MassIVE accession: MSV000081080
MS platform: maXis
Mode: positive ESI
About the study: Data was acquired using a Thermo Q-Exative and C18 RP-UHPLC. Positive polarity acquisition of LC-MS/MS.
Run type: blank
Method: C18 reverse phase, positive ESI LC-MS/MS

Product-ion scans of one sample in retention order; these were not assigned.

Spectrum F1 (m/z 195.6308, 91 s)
peaks = [(92.9026, 16), (111.0340, 16), (120.9538, 30), (138.9625, 47), (152.9559, 15), (156.9652, 73), (171.0361, 17), (174.9754, 100), (182.0064, 15), (192.9817, 31)]

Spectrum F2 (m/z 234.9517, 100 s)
peaks = [(95.0476, 14), (101.9219, 13), (137.9323, 15), (168.9254, 18), (183.9098, 17), (186.9405, 17), (198.9307, 33), (199.9296, 15), (216.9426, 40), (234.9508, 100)]

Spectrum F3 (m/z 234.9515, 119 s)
peaks = [(72.9764, 14), (91.0552, 13), (186.9360, 13), (191.9457, 14), (198.9325, 22), (199.9311, 17), (202.0772, 14), (213.9498, 14), (216.9417, 21), (234.9519, 100)]

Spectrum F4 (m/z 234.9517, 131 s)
peaks = [(122.9708, 13), (176.9887, 13), (180.9245, 15), (183.9112, 21), (198.9318, 64), (200.9220, 16), (216.9450, 43), (217.9417, 16), (222.9212, 13), (234.9536, 100)]

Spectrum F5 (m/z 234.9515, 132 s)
peaks = [(139.9993, 11), (156.9835, 12), (168.9266, 12), (180.9235, 14), (186.9399, 14), (198.9323, 33), (216.9417, 62), (217.9440, 18), (218.9399, 17), (234.9517, 100)]

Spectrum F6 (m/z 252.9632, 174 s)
peaks = [(198.9314, 47), (199.9281, 11), (216.9381, 51), (218.9426, 13), (234.9503, 100), (235.9451, 11), (236.9457, 12), (239.9324, 10), (243.9118, 9), (252.9624, 30)]

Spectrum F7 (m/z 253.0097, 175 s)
peaks = [(81.0315, 11), (158.9347, 12), (198.9282, 35), (199.9394, 11), (216.9385, 44), (217.9437, 20), (234.9517, 100), (235.9500, 25), (236.9469, 16), (239.9355, 11)]

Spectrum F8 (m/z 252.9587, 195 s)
peaks = [(168.9264, 19), (198.9315, 40), (205.9416, 17), (213.0861, 16), (216.9375, 39), (217.9325, 15), (221.9192, 16), (234.9512, 100), (236.9515, 23), (252.9589, 35)]

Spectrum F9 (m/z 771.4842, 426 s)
peaks = [(133.0936, 10), (409.1444, 10), (448.8298, 10), (453.8005, 9), (503.4820, 9), (510.8105, 12), (655.7380, 10), (677.2308, 10), (691.6629, 8), (771.4861, 100)]

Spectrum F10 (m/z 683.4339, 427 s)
peaks = [(112.0902, 4), (216.9134, 4), (345.2502, 6), (358.2316, 4), (408.3728, 4), (412.8158, 4), (450.3262, 4), (508.2931, 4), (525.8406, 5), (683.4345, 100)]

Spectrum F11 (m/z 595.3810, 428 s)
peaks = [(171.0571, 4), (200.1011, 3), (246.7549, 3), (271.1534, 4), (273.1387, 3), (283.9195, 3), (331.1773, 4), (351.8340, 4), (398.9947, 3), (595.3816, 100)]

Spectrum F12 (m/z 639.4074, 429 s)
peaks = [(301.1438, 7), (357.2299, 5), (365.1483, 6), (375.2423, 9), (444.2888, 5), (472.2535, 6), (493.7342, 6), (553.2860, 6), (556.7470, 8), (639.4055, 100)]

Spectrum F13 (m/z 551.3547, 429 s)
peaks = [(146.1073, 3), (211.1232, 3), (221.9193, 3), (278.9106, 3), (280.9594, 3), (301.1425, 7), (325.8933, 4), (386.8894, 3), (465.2421, 10), (551.3542, 100)]

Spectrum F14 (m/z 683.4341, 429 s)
peaks = [(135.0317, 9), (361.8680, 11), (366.8731, 9), (429.3403, 9), (434.3886, 11), (482.1808, 10), (512.7849, 13), (515.9590, 11), (553.3047, 10), (683.4322, 100)]

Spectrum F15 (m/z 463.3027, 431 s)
peaks = [(127.0428, 8), (174.0916, 8), (301.1477, 10), (303.1847, 9), (337.1660, 17), (359.8778, 9), (377.1882, 10), (378.2034, 11), (393.1931, 10), (463.3030, 100)]

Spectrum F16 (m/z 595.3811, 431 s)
peaks = [(151.0577, 9), (155.0121, 8), (211.0857, 12), (323.2531, 20), (361.2027, 8), (389.8511, 9), (401.4206, 10), (474.3078, 9), (535.8530, 8), (595.3812, 100)]

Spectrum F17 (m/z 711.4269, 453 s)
peaks = [(236.9094, 8), (267.1746, 8), (347.2181, 10), (435.3466, 8), (443.8325, 7), (492.2691, 9), (548.9277, 8), (609.1622, 10), (644.7667, 8), (711.4298, 100)]

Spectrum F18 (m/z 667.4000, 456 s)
peaks = [(178.9751, 10), (198.9415, 8), (287.1440, 9), (357.2350, 8), (375.1705, 9), (450.8998, 9), (546.7357, 9), (585.7801, 9), (613.0928, 9), (667.4008, 100)]

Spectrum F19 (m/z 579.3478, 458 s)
peaks = [(158.9774, 9), (301.1417, 11), (322.8927, 7), (343.2067, 7), (359.1614, 7), (408.3646, 7), (493.2453, 8), (514.8169, 7), (577.4431, 7), (579.3505, 100)]

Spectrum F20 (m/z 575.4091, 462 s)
peaks = [(267.1603, 25), (273.1867, 10), (285.1714, 31), (300.8872, 11), (301.1359, 19), (303.1812, 64), (305.2490, 16), (324.8784, 11), (485.3990, 11), (575.4116, 100)]

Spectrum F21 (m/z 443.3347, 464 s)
peaks = [(184.9416, 10), (188.1072, 12), (246.9235, 10), (271.9231, 12), (309.1501, 11), (339.2152, 10), (341.0741, 11), (341.2393, 11), (391.1356, 10), (443.3325, 100)]

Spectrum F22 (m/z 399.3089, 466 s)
peaks = [(111.0697, 12), (172.9551, 10), (188.9671, 11), (234.9367, 10), (292.8961, 20), (299.9052, 12), (383.2849, 11), (397.2345, 11), (397.2693, 11), (399.3076, 100)]

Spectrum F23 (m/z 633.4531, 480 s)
peaks = [(240.9158, 12), (244.9313, 13), (301.1490, 15), (309.2127, 13), (329.1741, 10), (398.9149, 18), (399.1135, 10), (444.3135, 11), (512.7664, 11), (633.4556, 100)]

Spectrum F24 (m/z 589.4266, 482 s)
peaks = [(82.9431, 8), (148.9321, 9), (272.8941, 8), (301.1352, 12), (319.1491, 8), (369.2373, 8), (379.1121, 8), (503.8564, 11), (547.2419, 8), (589.4269, 100)]

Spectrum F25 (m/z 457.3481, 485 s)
peaks = [(142.0957, 9), (230.9225, 8), (236.9029, 9), (344.2422, 9), (355.3063, 10), (367.2118, 8), (399.8327, 8), (415.2993, 12), (417.2095, 12), (457.3515, 100)]

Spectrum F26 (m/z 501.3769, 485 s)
peaks = [(158.9626, 19), (239.9818, 12), (257.1195, 11), (270.0968, 10), (279.8906, 12), (302.8799, 10), (365.2753, 11), (408.2198, 10), (414.8861, 10), (501.3767, 100)]

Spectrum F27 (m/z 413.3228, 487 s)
peaks = [(107.9636, 16), (156.0433, 12), (242.2877, 12), (256.0369, 13), (300.8421, 13), (301.1491, 12), (313.2177, 12), (353.1550, 16), (411.4918, 14), (413.3214, 100)]

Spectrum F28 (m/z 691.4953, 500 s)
peaks = [(166.0912, 13), (226.9553, 9), (285.0293, 11), (392.9463, 10), (438.1006, 9), (441.9365, 9), (484.8342, 10), (499.8221, 10), (513.1046, 10), (691.4983, 100)]

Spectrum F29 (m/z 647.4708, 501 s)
peaks = [(196.0276, 10), (213.0135, 11), (218.9382, 12), (290.2618, 10), (301.2158, 19), (335.1851, 13), (355.2615, 10), (376.8878, 10), (535.7653, 11), (647.4703, 100)]

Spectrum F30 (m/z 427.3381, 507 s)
peaks = [(158.9614, 8), (164.0680, 7), (183.0914, 7), (225.1735, 8), (227.1497, 7), (271.1464, 8), (286.7128, 7), (325.2077, 7), (425.2859, 9), (427.3386, 100)]

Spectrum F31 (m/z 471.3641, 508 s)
peaks = [(107.0874, 13), (107.9656, 14), (157.0854, 17), (200.9256, 10), (223.1674, 11), (240.9187, 11), (257.0747, 11), (322.8102, 11), (469.3111, 18), (471.3632, 100)]

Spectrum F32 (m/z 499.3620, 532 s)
peaks = [(82.9469, 14), (90.9779, 11), (158.9649, 34), (183.2156, 12), (184.8925, 18), (226.9505, 19), (313.2078, 11), (349.7531, 11), (408.1322, 11), (499.3614, 100)]

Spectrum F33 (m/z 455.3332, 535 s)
peaks = [(123.1143, 12), (182.8913, 15), (204.9186, 12), (227.1019, 14), (240.9158, 13), (308.2033, 14), (343.2250, 16), (452.5026, 12), (453.2414, 13), (455.3305, 100)]

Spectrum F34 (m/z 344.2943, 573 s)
peaks = [(107.0897, 7), (143.0858, 7), (151.0016, 7), (179.9954, 7), (276.8693, 7), (301.1391, 13), (328.2593, 8), (329.2712, 10), (342.2832, 7), (344.2950, 100)]

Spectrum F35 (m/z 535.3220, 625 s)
peaks = [(159.0098, 10), (171.1140, 11), (184.8889, 12), (302.0706, 11), (345.3124, 11), (352.2250, 11), (369.2409, 11), (397.2091, 12), (462.8221, 15), (535.3229, 100)]

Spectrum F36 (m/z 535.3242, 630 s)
peaks = [(90.9736, 12), (91.9813, 12), (132.9903, 13), (158.9648, 13), (162.9976, 14), (213.0163, 12), (255.0612, 24), (284.8185, 15), (327.0351, 12), (535.3245, 100)]

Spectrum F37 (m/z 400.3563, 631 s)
peaks = [(171.0050, 11), (172.1338, 9), (187.0725, 9), (233.0754, 22), (284.2657, 14), (285.1332, 10), (338.2051, 11), (343.2343, 17), (360.2071, 10), (400.3585, 100)]

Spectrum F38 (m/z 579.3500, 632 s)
peaks = [(90.9798, 12), (148.9880, 12), (172.9838, 12), (213.1238, 12), (216.0271, 13), (217.0421, 12), (268.9090, 12), (327.2257, 17), (373.2303, 20), (579.3521, 100)]

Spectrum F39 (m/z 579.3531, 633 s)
peaks = [(133.0640, 12), (162.9993, 14), (214.9040, 12), (263.0124, 11), (270.8985, 13), (373.2282, 11), (443.1468, 11), (495.1140, 11), (577.3582, 12), (579.3483, 100)]

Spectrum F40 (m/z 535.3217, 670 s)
peaks = [(161.0200, 14), (162.9998, 35), (213.0145, 11), (241.0836, 11), (281.1506, 12), (343.2259, 21), (373.9988, 15), (497.5424, 12), (533.3386, 18), (535.3282, 100)]

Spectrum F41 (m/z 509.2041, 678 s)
peaks = [(90.9768, 15), (238.9113, 16), (273.1175, 16), (301.2353, 13), (327.2272, 100), (328.2290, 13), (343.2221, 23), (373.2304, 24), (373.3015, 17), (507.3447, 13)]

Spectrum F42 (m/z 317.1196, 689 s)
peaks = [(113.8877, 12), (121.0665, 12), (133.9336, 12), (140.9599, 12), (148.9790, 12), (225.0802, 12), (269.1913, 14), (269.8734, 13), (315.1260, 12), (317.1180, 100)]

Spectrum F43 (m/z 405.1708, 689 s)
peaks = [(109.0772, 11), (128.1447, 10), (227.0169, 12), (248.0919, 11), (255.0537, 9), (269.0771, 10), (331.1990, 11), (339.1841, 9), (403.2106, 9), (405.1690, 100)]

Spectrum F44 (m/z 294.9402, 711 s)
peaks = [(115.9655, 100), (116.9726, 22), (117.9595, 94), (133.9767, 15), (150.1313, 12), (158.9648, 22), (159.9644, 11), (191.1466, 12), (211.9491, 15), (229.9576, 30)]

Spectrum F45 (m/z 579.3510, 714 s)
peaks = [(241.0388, 14), (327.2309, 16), (360.8317, 9), (371.2411, 10), (373.2299, 12), (409.9722, 9), (443.1340, 9), (454.2061, 9), (577.3451, 15), (579.3480, 100)]

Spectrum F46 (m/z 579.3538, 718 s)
peaks = [(144.0229, 12), (190.9055, 10), (205.0085, 10), (279.0089, 19), (311.0813, 10), (315.1477, 10), (327.2314, 36), (328.2447, 19), (345.2490, 12), (579.3556, 100)]

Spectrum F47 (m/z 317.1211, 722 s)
peaks = [(133.9301, 12), (137.9209, 13), (158.9501, 14), (171.9424, 13), (205.9648, 15), (230.1262, 12), (255.1729, 13), (256.8587, 13), (299.1934, 13), (317.1208, 100)]

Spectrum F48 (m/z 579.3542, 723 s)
peaks = [(189.1177, 9), (216.8961, 8), (227.0275, 8), (233.0790, 8), (327.2301, 14), (328.2344, 13), (372.2582, 10), (373.2348, 15), (428.0936, 10), (579.3508, 100)]

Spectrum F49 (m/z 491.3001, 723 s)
peaks = [(162.9982, 12), (184.9770, 13), (193.0069, 13), (202.9913, 17), (267.8152, 14), (373.2292, 13), (419.2268, 12), (454.2671, 12), (489.3019, 16), (491.2976, 100)]

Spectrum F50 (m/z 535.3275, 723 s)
peaks = [(140.0466, 10), (158.9651, 10), (184.9797, 13), (213.0545, 9), (233.1001, 9), (245.0874, 11), (311.1530, 9), (532.3207, 9), (533.2338, 9), (535.3253, 100)]

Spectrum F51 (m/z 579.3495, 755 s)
peaks = [(140.0438, 9), (207.0297, 10), (229.0923, 8), (327.2258, 38), (343.2209, 11), (351.2259, 8), (373.2333, 11), (411.1850, 8), (485.1004, 9), (579.3486, 100)]

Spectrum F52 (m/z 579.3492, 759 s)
peaks = [(90.9718, 9), (179.9446, 12), (201.0978, 9), (269.0460, 9), (310.0700, 10), (327.2247, 18), (357.2074, 10), (373.2280, 18), (576.2496, 10), (579.3518, 100)]

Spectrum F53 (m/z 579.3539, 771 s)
peaks = [(90.9779, 14), (158.9618, 11), (227.0871, 11), (287.1154, 11), (327.2306, 12), (341.2132, 12), (445.1797, 11), (515.0768, 12), (573.3738, 11), (579.3520, 100)]

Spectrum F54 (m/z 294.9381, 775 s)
peaks = [(90.9753, 18), (115.9634, 100), (116.9700, 18), (117.9602, 71), (119.9546, 24), (133.9762, 16), (151.1233, 14), (158.9627, 26), (229.9611, 18), (247.9647, 16)]

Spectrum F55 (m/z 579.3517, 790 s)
peaks = [(141.1238, 13), (155.0272, 12), (196.1309, 14), (221.0291, 14), (327.2305, 24), (373.2311, 13), (407.1369, 14), (451.1836, 14), (533.3409, 17), (579.3488, 100)]

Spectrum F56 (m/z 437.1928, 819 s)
peaks = [(163.0032, 21), (221.0015, 14), (231.9866, 14), (255.0615, 13), (327.2268, 20), (330.0107, 13), (349.2090, 14), (353.1878, 13), (435.3193, 20), (437.1912, 100)]

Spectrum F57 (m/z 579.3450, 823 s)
peaks = [(174.9996, 18), (232.9805, 10), (279.0081, 10), (322.1845, 10), (326.1144, 10), (327.2223, 18), (343.2215, 15), (443.3319, 11), (472.9688, 11), (579.3471, 100)]

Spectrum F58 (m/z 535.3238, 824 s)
peaks = [(156.0155, 17), (162.9982, 23), (184.9840, 15), (207.0217, 14), (256.0612, 16), (301.2150, 36), (305.9970, 15), (331.1922, 18), (533.3472, 20), (535.3205, 100)]

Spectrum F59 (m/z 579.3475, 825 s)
peaks = [(158.0631, 11), (165.0109, 12), (168.0431, 11), (183.0611, 12), (253.1334, 11), (297.1729, 20), (327.2206, 21), (328.9238, 11), (342.0827, 11), (579.3509, 100)]
